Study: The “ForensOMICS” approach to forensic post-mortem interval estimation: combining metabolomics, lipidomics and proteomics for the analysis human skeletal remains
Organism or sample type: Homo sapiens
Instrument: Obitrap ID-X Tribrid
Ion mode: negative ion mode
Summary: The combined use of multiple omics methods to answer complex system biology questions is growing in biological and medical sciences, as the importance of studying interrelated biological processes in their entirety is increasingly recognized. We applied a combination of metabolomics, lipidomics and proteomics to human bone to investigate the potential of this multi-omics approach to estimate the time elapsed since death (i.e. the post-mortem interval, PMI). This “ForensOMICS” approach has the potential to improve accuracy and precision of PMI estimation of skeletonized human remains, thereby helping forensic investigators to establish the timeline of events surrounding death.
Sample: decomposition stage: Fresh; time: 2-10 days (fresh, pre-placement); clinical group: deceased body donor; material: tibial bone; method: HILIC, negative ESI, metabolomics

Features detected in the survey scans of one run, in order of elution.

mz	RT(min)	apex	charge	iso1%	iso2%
958.715	13.16	3.4e4	1	53	-
686.427	13.16	3.4e4	-	-	-
958.876	13.16	2.9e4	1	62	-
796.594	13.17	6.8e4	-	-	-
1092.845	13.17	5.4e4	-	-	-
649.370	13.17	3.5e4	-	-	-
1094.844	13.17	3.2e4	-	-	-
987.692	13.19	7.0e4	1	93	-
980.759	13.19	5.3e4	-	-	-
1051.796	13.19	4.6e4	1	61	-
515.894	13.19	3.6e4	-	-	-
873.607	13.20	6.5e4	-	-	-
936.696	13.20	5.8e4	-	-	-
1049.796	13.20	5.7e4	-	-	-
981.674	13.20	5.1e4	-	-	-
825.583	13.20	4.8e4	-	-	-
873.699	13.20	3.3e4	-	-	-
1033.683	13.20	3.2e4	1	70	-
624.790	13.21	3.8e4	-	-	-
509.350	13.21	3.3e4	-	-	-
648.850	13.21	2.8e4	-	-	-
1091.843	13.22	6.2e4	-	-	-
798.592	13.22	4.1e4	-	-	-
440.284	13.22	3.9e4	-	-	-
483.326	13.23	1.0e5	-	-	-
937.699	13.23	4.8e4	1	62	-
754.547	13.23	4.4e4	-	-	-
413.265	13.23	3.2e4	-	-	-
720.407	13.23	3.1e4	-	-	-
1069.730	13.23	3.0e4	-	-	-
666.839	13.23	3.0e4	-	-	-
989.695	13.23	3.0e4	-	-	-
977.757	13.24	1.3e5	1	83	79
831.560	13.24	5.2e4	1	64	-
1093.844	13.24	4.8e4	-	-	-
1050.799	13.24	4.6e4	-	-	-
1109.853	13.24	4.2e4	-	-	-
580.863	13.24	3.4e4	-	-	-
473.253	13.24	3.2e4	-	-	-
424.909	13.29	2.9e4	-	-	-
938.700	13.53	3.1e4	-	-	-
923.709	13.58	6.2e4	-	-	-
936.696	13.59	6.0e4	-	-	-
988.695	13.60	5.8e4	-	-	-
937.699	13.65	5.2e4	-	-	-
913.677	13.66	5.0e4	1	30	-
989.695	13.67	3.4e4	-	-	-
987.692	13.70	8.3e4	-	-	-
1056.776	13.71	3.5e4	-	-	-
1077.833	13.80	6.6e4	-	-	-
1079.837	13.81	3.1e4	-	-	-
980.759	13.82	8.2e4	1	40	-
823.617	13.85	3.0e4	-	-	-
979.757	13.88	1.2e5	-	-	-
1078.836	13.93	4.6e4	-	-	-
989.789	13.99	1.0e5	-	-	-
1055.773	13.99	5.2e4	-	-	-
1110.856	13.99	3.9e4	-	-	-
990.791	14.13	4.4e4	-	-	-
1109.853	14.19	4.8e4	-	-	-
1053.797	14.19	3.1e4	-	-	-
1111.854	14.39	4.5e4	-	-	-
1119.880	14.40	8.7e4	-	-	-
1121.884	14.41	4.9e4	-	-	-
1015.818	14.41	3.3e4	-	-	-
1120.883	14.51	7.4e4	-	-	-
